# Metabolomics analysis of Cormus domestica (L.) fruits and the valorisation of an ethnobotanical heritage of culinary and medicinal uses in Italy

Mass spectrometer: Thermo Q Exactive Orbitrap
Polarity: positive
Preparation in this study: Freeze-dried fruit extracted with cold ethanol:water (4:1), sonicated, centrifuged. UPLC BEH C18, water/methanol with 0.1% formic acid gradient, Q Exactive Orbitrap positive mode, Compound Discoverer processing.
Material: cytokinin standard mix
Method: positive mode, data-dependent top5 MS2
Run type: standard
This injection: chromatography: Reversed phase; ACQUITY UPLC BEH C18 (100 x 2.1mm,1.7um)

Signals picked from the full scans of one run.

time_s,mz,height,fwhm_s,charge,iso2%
123,212.1472,9.6e4,9,-,-
124,427.4329,1.2e5,22,-,-
125,143.0338,1.3e6,10,-,-
125,136.0756,2.2e5,38,-,-
125,148.9430,2.1e5,127,-,-
125,130.9324,1.7e5,124,-,-
125,73.0283,1.5e5,146,-,-
125,236.9903,1.3e5,61,-,-
125,284.9999,1.3e5,11,-,-
125,140.0705,1.2e5,35,-,-
125,148.9341,1.1e5,7,-,-
125,255.2316,1.1e6,216,-,-
125,113.0344,5.1e5,229,-,-
125,146.9441,2.9e5,127,-,-
125,239.2367,1.8e5,123,-,-
125,273.1671,1.7e5,7,-,-
125,284.2947,1.6e5,12,-,-
125,279.9876,1.4e5,100,-,-
125,175.9766,1.4e5,12,-,-
125,130.9235,1.4e5,15,-,-
125,246.1317,1.3e5,21,-,-
125,170.1174,1.3e5,7,-,-
125,139.0501,1.3e5,11,-,-
125,213.1847,1.3e5,5,-,-
125,135.9562,1.2e5,16,-,-
125,235.2054,1.2e5,6,-,-
125,181.1333,1.2e5,8,-,-
125,174.0760,1.2e5,4,-,-
125,163.9875,1.1e5,7,-,-
126,188.0916,1.2e5,25,-,-
126,282.9965,1.2e5,14,-,-
126,181.0832,1.2e5,4,-,-
126,142.9911,1.1e5,9,-,-
127,180.0336,1.0e5,9,-,-
128,258.2507,1.2e5,7,-,-
128,231.0838,1.2e5,9,-,-
128,177.0757,1.1e5,13,-,-
128,338.3415,1.1e5,6,-,-
129,215.1640,1.4e5,35,-,-
129,437.3453,1.2e5,21,-,-
